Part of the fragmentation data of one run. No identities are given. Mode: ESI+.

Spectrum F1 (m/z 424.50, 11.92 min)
76.0392:4 133.0990:4 135.1169:3 145.1004:3 147.1155:4 149.1314:4 158.0812:5 159.1141:6 161.1322:5 175.1483:5 201.1639:7 215.1774:5 237.1510:4 238.1461:3 252.1616:3 321.2580:17 322.2642:4 339.2684:27 340.2749:8 414.3013:100 415.3054:43 416.3084:9

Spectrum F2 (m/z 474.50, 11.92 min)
321.2558:12 337.2540:15 341.0182:42 342.0181:14 414.3003:50 415.3066:59 416.3096:15 429.0906:19 430.2947:30 432.3092:14 444.3076:12 445.1230:30 446.1242:15 448.3047:14 454.2943:74 455.2966:19 464.2767:15 466.3161:23 469.1709:18 470.2702:100 471.2699:27 472.2797:29

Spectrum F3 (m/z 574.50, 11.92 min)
197.0823:17 204.0858:30 355.2645:42 357.2776:16 373.2748:26 385.3100:33 396.0390:13 403.3211:14 414.2969:32 454.2926:24 470.2684:100 471.2678:25 543.3392:13 557.2647:16 559.2711:15 561.3330:47 562.3376:17 563.2801:41 564.3220:21 567.2905:15 569.3040:24 570.2457:16

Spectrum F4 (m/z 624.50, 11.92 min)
174.8888:28 299.1396:48 332.1436:55 355.0715:26 373.2752:21 385.3134:100 386.3156:30 403.3215:65 421.3324:29 439.3443:40 461.3260:23 561.3432:27 579.3514:36 597.3575:33 606.1902:75 607.1958:28 607.3016:32 610.1907:54 611.1835:39 612.1922:36 615.3765:67 616.3677:32

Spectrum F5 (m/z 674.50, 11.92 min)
315.0952:10 317.1094:8 333.1434:16 461.1548:18 477.2985:15 479.1623:10 511.2021:11 529.2080:21 547.2098:13 587.2094:8 629.2214:31 630.2249:8 647.2387:9 653.3272:100 654.3319:44 655.3300:17 660.1655:9 661.2441:9 662.2187:11 665.2463:16 668.2530:29 669.2468:18

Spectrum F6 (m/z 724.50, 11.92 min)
245.0711:6 311.0158:19 499.1191:10 515.1049:46 516.1149:11 517.1176:22 518.1209:8 691.3112:9 701.2181:8 701.3749:7 702.1073:10 702.3586:6 703.2123:12 705.0953:5 705.2259:16 706.2360:12 707.2463:7 711.3071:14 719.2508:10 720.2781:10 721.2119:100 722.2076:40

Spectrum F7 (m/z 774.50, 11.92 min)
644.1395:62 751.3059:53 751.4099:39 751.5260:33 755.3826:100 756.3937:45 757.1506:43 757.3739:39 758.4040:43 759.2132:91 759.4142:45 760.2469:58 760.4399:27 762.0650:42 763.4440:32 764.0691:32 765.1739:35 765.2314:35 766.3293:29 767.2322:41 768.4740:29 770.3968:35

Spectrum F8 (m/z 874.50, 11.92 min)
274.0936:34 414.2962:100 415.3061:43 432.3109:42 450.3169:39 606.1800:27 644.1547:36 646.1802:28 851.3795:40 856.4388:30 860.2017:38 860.4410:31 862.4932:30 863.3564:61 864.3452:34 865.3340:33 865.9333:35 866.5339:48 867.3696:57 871.2145:30 871.4692:30 872.4738:29

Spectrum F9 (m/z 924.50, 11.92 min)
414.3046:35 415.3034:34 899.6632:37 900.6328:100 900.8677:29 901.2608:26 901.6326:57 901.8757:40 903.3087:32 903.4540:37 904.4946:29 906.2440:24 906.4807:65 907.4466:24 910.4923:35 912.9186:27 914.4872:25 914.9217:28 916.1353:27 916.4158:35 921.3786:24 922.4795:30

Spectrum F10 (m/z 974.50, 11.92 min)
274.0900:27 292.0978:25 414.3001:53 432.3074:26 899.6289:100 900.6490:53 953.6613:26 953.7965:45 953.9453:56 954.0792:52 954.2260:46 954.3704:33 954.5129:32 955.5840:26 959.6621:37 959.8010:42 959.9507:40 960.0880:32 960.2259:39 965.5210:31 965.6631:30 965.8096:47

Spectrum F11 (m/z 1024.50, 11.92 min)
274.0978:56 470.2654:77 959.6668:51 995.1494:55 1000.6187:55 1000.9314:55 1001.4024:55 1001.8360:64 1002.1135:60 1003.5624:69 1006.7123:55 1007.8148:66 1008.3420:58 1012.2615:100 1012.5005:75 1016.4020:58 1016.6365:66 1016.7653:61 1018.6407:69 1018.7922:67 1019.5793:55 1020.8311:78

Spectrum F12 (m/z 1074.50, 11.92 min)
274.0927:56 292.1065:23 414.3014:26 470.2657:40 899.6287:100 900.6250:49 979.6017:83 980.5989:46 999.5184:27 1017.5594:23 1052.2092:33 1056.6174:25 1059.5538:64 1060.5607:26 1060.9604:24 1061.5763:32 1062.5792:26 1065.6519:27 1066.9711:32 1070.5151:24 1071.4165:47 1072.9540:39

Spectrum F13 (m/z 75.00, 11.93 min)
51.0272:4 53.0010:15 53.0358:8 55.0537:3 56.0467:3 59.0480:100 60.0789:5 61.0241:5 61.0376:9 65.0399:6 67.0410:4 69.0463:9 70.0648:6 73.0619:12

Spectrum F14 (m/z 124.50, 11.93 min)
57.0559:12 58.0653:48 59.0488:39 59.0743:20 65.0368:12 68.0530:8 70.0639:19 72.0820:19 73.0639:13 77.0378:11 79.0540:10 80.0496:8 84.9586:13 108.0802:15 109.0115:8 114.0928:17 118.0573:12 118.0858:100 119.0893:10 120.0815:13 121.0276:17 122.0946:12

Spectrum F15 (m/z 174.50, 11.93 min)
109.0622:29 114.9622:100 115.0553:65 117.0822:33 119.0768:32 121.0300:28 135.0408:82 135.0946:32 142.9942:51 144.0754:48 149.0258:60 150.0278:26 150.1254:30 151.0777:51 156.0767:34 158.0968:36 159.0852:40 162.1228:39 163.0411:51 165.0936:25 170.0992:38 171.1459:40

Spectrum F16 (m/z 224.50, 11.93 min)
77.0366:20 91.0533:27 93.0701:30 105.0682:20 117.0681:23 121.0623:20 133.0964:20 149.0226:67 151.0749:100 159.0684:35 165.0551:19 165.0887:74 193.0858:51 205.1578:72 207.1613:21 209.1112:26 211.0999:19 212.1077:24 213.1022:19 213.1463:23 217.1082:31 219.1783:20

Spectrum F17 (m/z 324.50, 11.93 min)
187.1204:24 213.1017:9 215.1177:100 216.1200:15 227.1166:34 240.0909:10 241.0965:24 255.1119:47 269.1254:22 270.1280:9 283.1083:53 284.1169:13 287.1392:19 297.1228:22 299.1443:15 301.1546:16 311.1251:20 314.1296:33 314.2340:27 315.1335:93 316.1350:26 317.1463:10

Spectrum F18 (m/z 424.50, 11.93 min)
76.0389:3 133.0974:3 147.1159:4 158.0802:6 159.1150:3 161.1312:6 175.1466:5 177.1268:3 199.1456:3 201.1612:6 215.1781:4 237.1469:3 238.1404:3 252.1593:4 321.2574:20 322.2569:5 339.2680:27 340.2704:8 385.3072:3 414.2985:100 415.3031:42 416.3036:6

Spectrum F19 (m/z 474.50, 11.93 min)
339.2730:18 340.2780:17 341.0194:48 412.2924:21 414.3026:70 415.3040:100 416.3098:42 429.0919:32 430.0909:18 430.2981:55 432.3095:18 433.3085:18 445.1229:43 446.1225:33 448.3081:23 454.2968:68 455.2975:26 466.3155:17 467.3137:20 470.2697:99 471.2701:34 472.2953:37

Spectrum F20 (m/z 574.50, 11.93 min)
158.9137:19 197.0793:22 204.0855:24 355.2658:34 357.2824:14 373.2763:32 385.3122:35 386.3147:17 414.3012:22 417.1754:13 454.2920:26 470.2668:100 471.2767:26 551.1946:20 553.2463:27 555.2729:13 561.3322:41 562.3309:18 563.2776:29 563.3701:14 565.2491:15 567.2579:18

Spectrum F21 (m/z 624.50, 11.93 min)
174.8860:32 299.1373:39 332.1395:63 355.0685:30 385.3084:87 386.3129:27 403.3148:62 421.3279:27 439.3396:33 461.3159:24 579.3559:27 597.3636:43 606.1827:100 607.1870:31 607.3044:48 608.1890:36 610.1849:72 611.1791:44 612.1752:43 615.3677:68 616.3660:42 621.2791:22

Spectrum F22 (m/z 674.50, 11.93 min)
315.1034:9 333.1429:14 461.1537:16 477.2938:15 478.3031:8 479.1671:10 511.2034:9 529.2007:21 547.2230:8 629.2221:25 630.2296:8 647.2314:15 651.3137:11 653.3301:100 654.3305:44 655.3234:25 660.1561:13 663.2482:10 664.3234:9 665.2498:17 668.2341:32 669.2426:19

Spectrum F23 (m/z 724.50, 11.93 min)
245.0701:8 295.0431:14 311.0146:21 372.0806:6 499.1262:11 515.1071:64 516.1121:17 517.1127:26 680.0893:7 701.2200:7 701.3549:9 703.2100:13 704.2051:12 705.2394:21 705.3220:8 707.2473:9 709.3275:11 710.2346:7 711.3686:7 715.2962:10 721.2167:100 722.2156:43

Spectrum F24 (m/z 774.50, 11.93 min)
751.1960:31 751.2902:39 751.4291:26 753.4141:38 755.3672:60 756.1964:31 757.3846:63 758.2355:57 758.4102:100 759.1517:35 759.4207:37 760.0689:25 760.2061:28 761.2725:27 762.2471:39 762.3730:36 763.2794:27 765.1996:30 769.2797:39 769.4075:41 771.4031:25 772.3900:27

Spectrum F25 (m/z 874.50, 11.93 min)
274.0897:17 414.2993:100 415.3022:26 432.3048:31 606.1880:17 607.5780:16 718.0747:14 851.9482:22 855.5627:21 857.2123:16 859.3937:18 863.3679:24 863.9951:18 864.1641:22 864.3522:17 864.4910:28 865.3578:17 866.5264:29 867.3945:19 867.5012:29 868.3449:17 871.3955:15

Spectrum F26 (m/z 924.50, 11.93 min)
274.0883:50 414.2994:84 415.2985:81 488.2776:41 900.6401:54 900.9807:74 901.6615:78 905.2426:64 906.2573:40 906.4807:42 909.0446:48 910.5567:44 911.4315:56 911.9113:56 912.4937:54 914.3961:40 915.4503:44 916.3734:72 918.4083:100 918.9916:80 920.4598:62 921.9489:40

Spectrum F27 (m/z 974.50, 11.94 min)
274.0900:32 414.2949:56 899.6299:100 900.6382:72 953.6509:28 953.7911:50 953.9403:58 954.0838:89 954.2299:64 954.3747:38 954.5091:41 956.3905:33 959.5244:40 959.6596:50 959.8016:59 959.9437:52 960.0940:56 960.2415:38 965.5199:41 965.9512:34 971.3815:43 971.8033:28

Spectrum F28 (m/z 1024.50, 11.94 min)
274.0930:47 292.1045:44 432.3083:47 470.2654:68 954.2300:45 1002.6774:42 1003.1370:42 1003.4739:51 1005.4001:64 1007.5100:58 1008.4052:55 1011.1082:46 1012.3820:74 1014.6196:49 1014.8619:63 1015.4567:100 1016.2790:79 1017.2697:56 1018.5007:65 1019.5782:77 1020.6815:98 1021.8936:42

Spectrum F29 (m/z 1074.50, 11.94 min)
204.0868:34 274.0921:90 292.0991:54 414.2978:36 470.2656:72 899.6304:100 900.6415:64 979.5883:87 980.6062:88 981.5948:49 1034.7009:35 1052.3586:43 1052.5424:34 1052.9796:44 1058.5284:46 1059.5437:40 1060.5640:50 1061.5426:39 1062.4839:35 1066.2332:33 1066.6788:36 1071.4711:47

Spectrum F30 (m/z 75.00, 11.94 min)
50.0130:4 52.0273:6 53.0039:22 53.0396:4 54.0046:4 56.0473:16 59.0490:100 60.0470:4 61.0284:6 61.0387:3 69.0445:7 70.0645:2 72.0813:14

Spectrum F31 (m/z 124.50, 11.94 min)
55.0544:7 58.0656:57 59.0493:38 59.0730:15 60.0493:8 65.0376:22 70.0639:11 72.0801:14 73.0637:15 74.0634:7 77.0376:11 84.9601:8 91.0522:7 92.0597:7 101.0863:8 107.0851:8 109.0106:14 114.0921:7 118.0859:100 119.0886:9 121.0314:23 122.0595:7

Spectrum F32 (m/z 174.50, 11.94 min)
91.0532:33 97.9658:34 105.0678:32 112.8952:31 114.9617:47 115.0531:52 121.0650:45 133.0658:47 135.0448:97 142.9943:71 145.0738:52 147.0852:38 149.0239:100 151.0791:47 152.1427:34 154.0696:39 158.1521:41 162.1186:37 163.0388:56 167.0712:37 170.0974:45 171.1094:62

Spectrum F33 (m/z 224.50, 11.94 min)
91.0549:28 133.0983:18 141.0038:18 147.1215:21 149.0242:100 151.0759:69 159.0661:43 165.0609:36 165.0918:52 166.0919:18 173.0868:18 177.0556:26 193.0865:43 194.0891:18 203.0632:23 205.1594:65 207.1626:28 211.1002:22 211.1298:19 214.0928:18 217.1064:38 219.1753:29

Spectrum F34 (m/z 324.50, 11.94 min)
187.1228:16 210.0883:8 212.0925:11 213.0999:11 215.1175:73 216.1211:12 226.0746:8 227.1189:14 240.0895:16 241.0977:44 255.1115:36 269.1281:28 283.1074:68 284.1123:15 297.1252:18 301.1529:13 311.1278:12 314.1262:22 314.2304:19 315.1336:100 316.1340:35 317.1132:9

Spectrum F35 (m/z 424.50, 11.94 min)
76.0394:5 135.1174:4 145.1013:4 147.1156:6 149.1320:4 158.0812:5 159.1154:6 161.1315:6 175.1489:6 201.1637:7 213.1613:4 215.1788:6 227.1801:4 229.1967:4 239.1780:4 321.2581:19 322.2615:7 339.2685:29 340.2715:8 414.3010:100 415.3067:37 416.3085:6

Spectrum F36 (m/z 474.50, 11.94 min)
229.1485:21 281.0526:17 341.0142:56 343.0165:17 369.1224:15 412.2837:21 414.2951:63 415.3005:50 429.0870:39 430.2940:41 431.2937:17 444.2993:14 445.1205:35 446.1267:19 454.2919:87 455.2963:29 459.1643:19 460.2530:21 465.2312:16 470.2655:100 471.2670:49 472.2892:31

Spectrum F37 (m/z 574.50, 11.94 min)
158.9111:28 197.0810:44 204.0860:34 355.2625:78 357.2766:25 373.2721:37 379.2201:27 385.3128:53 386.3135:24 403.3259:24 470.2657:100 471.2730:31 543.3295:32 551.1829:25 551.2773:28 555.0524:23 557.2166:28 559.3131:25 561.3400:73 562.3265:21 563.2664:71 572.2606:24

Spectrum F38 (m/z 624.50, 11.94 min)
174.8862:36 299.1373:52 332.1417:54 355.0686:32 385.3107:81 386.3145:26 403.3195:46 439.3379:30 561.3390:19 579.3540:21 597.3547:34 606.1913:100 607.1970:32 607.3040:28 608.1844:28 610.1876:47 611.1826:20 611.3466:20 612.1826:39 613.3472:20 615.3704:41 616.3671:31

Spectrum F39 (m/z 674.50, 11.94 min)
315.1009:11 333.1461:12 461.1517:17 477.2953:11 479.1651:10 511.1936:10 529.2054:21 629.2194:16 647.2298:9 651.3083:18 652.3140:11 653.3290:100 654.3289:44 655.3317:18 656.3342:10 660.1577:17 661.2332:9 662.1674:10 665.2430:13 668.2194:10 668.2668:16 669.2396:14

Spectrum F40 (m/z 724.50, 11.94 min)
311.0181:19 385.1195:6 499.1193:7 515.1058:39 516.1133:13 517.1260:20 518.1182:7 701.2390:10 702.1077:7 703.2094:11 703.3391:9 705.2300:21 705.3465:7 706.2638:8 707.2418:8 709.2604:10 711.2916:7 713.3405:7 718.1103:7 721.2161:100 721.3316:8 722.2218:39

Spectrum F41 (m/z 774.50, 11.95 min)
644.1432:45 751.2103:32 751.4169:39 752.2580:46 754.3812:29 755.3322:37 755.3963:62 756.1620:31 756.3787:41 756.5839:35 757.2318:45 757.4085:66 758.2230:38 758.4046:100 759.2126:64 759.4336:25 760.2038:47 760.3919:25 761.4180:32 764.0838:25 765.3376:28 769.3851:30

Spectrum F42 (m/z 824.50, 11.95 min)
797.4776:49 801.4893:55 802.4260:47 805.3574:65 805.4523:67 807.3170:47 809.3852:60 810.0620:70 810.3518:50 810.5096:50 811.3925:55 814.4011:47 817.3850:100 818.4755:47 819.3205:58 820.4469:55 821.2738:55 821.3601:55 821.9534:60 822.2418:50 822.4939:76

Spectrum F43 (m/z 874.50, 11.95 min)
274.0945:36 414.2954:100 450.3203:44 628.1802:39 644.1446:31 853.9849:42 854.4763:33 858.4293:52 859.4100:36 860.4381:37 861.3325:45 861.4498:44 862.3866:44 863.3329:48 864.4705:40 865.4924:32 866.4230:34 867.5336:34 868.4387:32 869.4922:30 871.3718:32 871.4971:30

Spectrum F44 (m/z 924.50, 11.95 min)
414.3045:41 900.6428:43 900.7979:47 901.2334:50 901.4986:34 901.8005:81 901.9466:37 902.3764:62 902.8123:100 903.4200:45 904.4390:37 905.9427:40 906.5820:37 907.4248:45 908.2245:37 910.5038:37 911.3914:42 912.7163:37 914.2234:54 914.9379:49 915.3458:70 916.8247:46

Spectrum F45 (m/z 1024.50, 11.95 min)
488.2753:42 953.8209:67 994.0172:47 995.2943:56 998.6816:63 1001.6129:100 1001.9347:42 1005.4730:50 1006.5383:53 1008.5516:50 1008.8665:69 1009.5411:82 1010.2357:80 1013.3780:42 1015.4116:58 1018.3652:42 1019.5959:43 1019.8755:42 1021.0146:53 1021.7987:62 1022.2899:56 1022.4221:48

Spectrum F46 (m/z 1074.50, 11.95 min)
204.0862:38 274.0930:89 292.0975:35 414.2972:36 470.2620:44 568.2432:35 899.6371:76 900.6310:51 979.5923:100 980.5854:43 1052.3759:35 1053.3574:37 1055.1498:57 1056.5259:37 1056.9293:45 1057.7942:42 1058.6119:41 1059.5468:77 1060.5565:35 1064.0730:68 1066.5514:39 1070.7618:36

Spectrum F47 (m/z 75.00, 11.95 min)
50.0155:4 51.0218:7 52.0314:9 53.0016:18 53.0373:22 54.0005:6 55.0542:5 56.0517:11 59.0496:100 61.0280:7 61.0390:7 64.0004:5 68.0472:3 69.0448:37 72.0453:5 72.0788:5

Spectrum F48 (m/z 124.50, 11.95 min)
58.0638:31 59.0487:34 59.0698:15 65.0366:15 70.0634:9 72.0788:20 73.0622:16 77.0375:10 85.0678:6 91.0498:6 93.0513:7 109.0110:6 111.0895:8 116.0481:8 117.0605:8 118.0850:100 119.0878:7 120.0779:15 121.0267:11 121.0653:8 122.0565:6 122.0951:6

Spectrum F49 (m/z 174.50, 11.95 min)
79.0555:57 84.9588:63 91.0550:46 93.0674:44 105.0707:42 114.9608:70 116.0636:49 117.0704:41 123.1227:45 130.0659:41 133.1026:63 135.0474:82 135.1066:53 142.9947:69 149.0251:98 150.0236:77 157.0950:41 163.0407:100 165.0904:52 165.1235:56 169.0825:41 170.0975:61

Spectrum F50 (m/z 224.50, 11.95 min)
73.0649:24 77.0368:26 91.0527:40 93.0698:21 121.0265:28 130.0759:24 149.0221:94 151.0744:97 159.0649:53 165.0554:23 165.0891:69 177.1279:37 189.1284:21 193.0871:63 205.1578:100 206.1641:39 207.1621:24 209.1076:23 217.1043:39 219.1774:29 220.1783:46 222.1136:22

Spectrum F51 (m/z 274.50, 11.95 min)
57.0691:3 114.0538:4 116.0695:5 119.0838:3 120.0429:7 121.0259:5 146.0216:15 149.0217:100 150.0256:16 152.0690:4 179.0687:3 195.0979:4 205.0848:8 219.1379:3 237.1465:8 253.1328:3 254.1930:4 255.1582:4 261.0864:7 262.0925:3 263.1012:3 270.2789:3

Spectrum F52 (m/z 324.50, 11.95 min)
212.0984:12 213.1040:11 215.1171:37 226.0725:10 227.1189:13 240.0886:10 241.0970:49 242.0987:12 255.1128:29 256.1186:6 269.1283:17 283.1068:100 284.1102:23 287.1385:10 297.1223:12 299.1379:7 301.1511:7 311.1262:8 314.1322:17 314.2316:14 315.1339:96 316.1364:29

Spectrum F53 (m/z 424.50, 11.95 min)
76.0392:4 133.1037:4 147.1181:3 149.1348:3 158.0804:5 159.1150:4 161.1331:3 175.1506:4 177.1274:3 199.1513:3 201.1619:4 213.1638:4 215.1817:5 237.1502:5 321.2610:16 322.2632:4 339.2686:21 340.2688:5 385.3105:4 414.3026:100 415.3058:36 416.3092:5

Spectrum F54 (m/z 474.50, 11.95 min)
221.0842:14 341.0155:42 414.2991:53 415.3033:43 416.3084:15 422.0289:14 429.0849:20 430.2947:32 431.2961:17 445.1189:36 446.1267:15 448.3017:14 453.2131:13 454.2923:80 455.3041:17 457.1833:13 461.1839:14 462.1623:13 466.3190:28 470.2714:100 471.2754:24 472.2873:33

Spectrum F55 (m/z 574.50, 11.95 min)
197.0789:31 204.0834:16 337.2442:12 355.2567:47 357.2698:19 373.2780:34 374.2784:20 379.2093:13 385.3120:21 414.2983:63 415.3019:27 449.3337:12 454.2911:26 455.2953:12 470.2619:100 471.2661:29 472.2732:14 553.2125:13 561.3373:19 563.2855:12 565.2979:15 572.2754:16

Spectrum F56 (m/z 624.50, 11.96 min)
174.8846:44 180.1016:29 299.1385:55 305.1844:24 332.1410:72 355.0691:39 355.2618:34 385.3109:100 386.3111:39 403.3194:66 579.3520:44 606.1861:97 607.1902:31 607.3044:41 608.1924:25 610.1786:57 611.1901:39 612.1787:35 613.3495:38 615.3685:59 616.3751:31 618.3663:28

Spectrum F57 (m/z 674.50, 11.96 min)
315.0996:12 333.1477:10 461.1595:15 477.2917:13 479.1687:8 511.2001:9 529.2027:19 547.2190:10 587.2182:8 629.2266:25 647.2341:11 651.3199:18 653.3315:100 654.3293:36 655.3302:23 656.3297:9 660.1674:13 665.2613:12 667.3375:8 668.2540:26 669.2865:9 671.2774:10

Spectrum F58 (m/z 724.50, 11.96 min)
295.0447:8 311.0144:19 337.1126:7 369.1419:11 385.1177:18 386.1178:8 499.1275:10 515.1019:42 516.1035:18 517.1174:23 701.2120:12 703.2059:12 705.2369:15 706.2307:12 707.3242:8 709.2550:12 709.3162:8 711.3577:12 717.2469:9 718.3049:9 721.2097:100 722.2110:44

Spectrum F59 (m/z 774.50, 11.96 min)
644.1530:29 751.1923:24 751.3095:42 751.8019:32 752.3470:35 754.4440:30 755.3745:52 756.4157:70 758.2153:60 758.4190:100 759.2273:38 759.3246:25 759.4136:61 760.2212:65 760.4045:51 762.3220:29 762.4022:32 763.2051:30 764.1060:29 765.2512:51 767.3899:35 772.3925:53

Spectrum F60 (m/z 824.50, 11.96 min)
719.0859:62 801.4103:57 802.4449:68 805.4078:48 808.3918:53 808.8238:48 809.3333:55 809.3926:75 810.3322:53 812.4487:46 815.1094:62 817.3267:62 818.2897:66 819.2784:51 820.3201:55 820.4492:47 821.2691:100 822.2507:47 822.4855:64

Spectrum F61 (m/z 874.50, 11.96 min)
414.3054:100 432.3107:30 450.3195:31 851.9813:29 855.3964:37 858.3200:39 859.1486:35 860.4281:30 861.4705:55 863.3657:33 864.3152:30 865.4235:29 865.9641:29 866.3454:43 866.5366:45 867.4345:43 868.4238:37 868.9802:33 871.4293:50 871.9174:30 872.2149:36 872.4786:45

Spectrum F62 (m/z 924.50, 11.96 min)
414.2947:57 900.6367:69 900.9774:49 901.3859:45 901.6728:43 905.5146:51 906.2520:100 906.5050:45 906.5883:67 906.9869:69 909.0796:43 909.9102:45 910.5519:53 911.3792:43 912.2115:61 917.3713:72 918.4581:45 919.4456:47 920.4193:51 921.3898:66 921.5164:41 922.5153:91

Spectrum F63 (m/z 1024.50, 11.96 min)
204.0873:59 470.2586:57 1001.4830:77 1003.4427:100 1007.4539:71 1008.2130:71 1009.4385:62 1009.6591:65 1011.4087:83 1012.9633:83 1013.1509:77 1013.3594:80 1013.8174:56 1014.6115:57 1015.4702:89 1015.9533:65 1016.5179:77 1017.5148:65 1018.8164:71 1020.5096:63 1021.5945:60 1022.5162:89

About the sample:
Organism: Homo sapiens
Instrument: TripleTOF 5600+
Study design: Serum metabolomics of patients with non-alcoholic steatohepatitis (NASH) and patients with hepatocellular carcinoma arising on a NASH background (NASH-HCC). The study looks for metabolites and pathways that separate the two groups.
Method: SWATH positive mode
Material: serum
Clinical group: NASH with hepatocellular carcinoma
Study: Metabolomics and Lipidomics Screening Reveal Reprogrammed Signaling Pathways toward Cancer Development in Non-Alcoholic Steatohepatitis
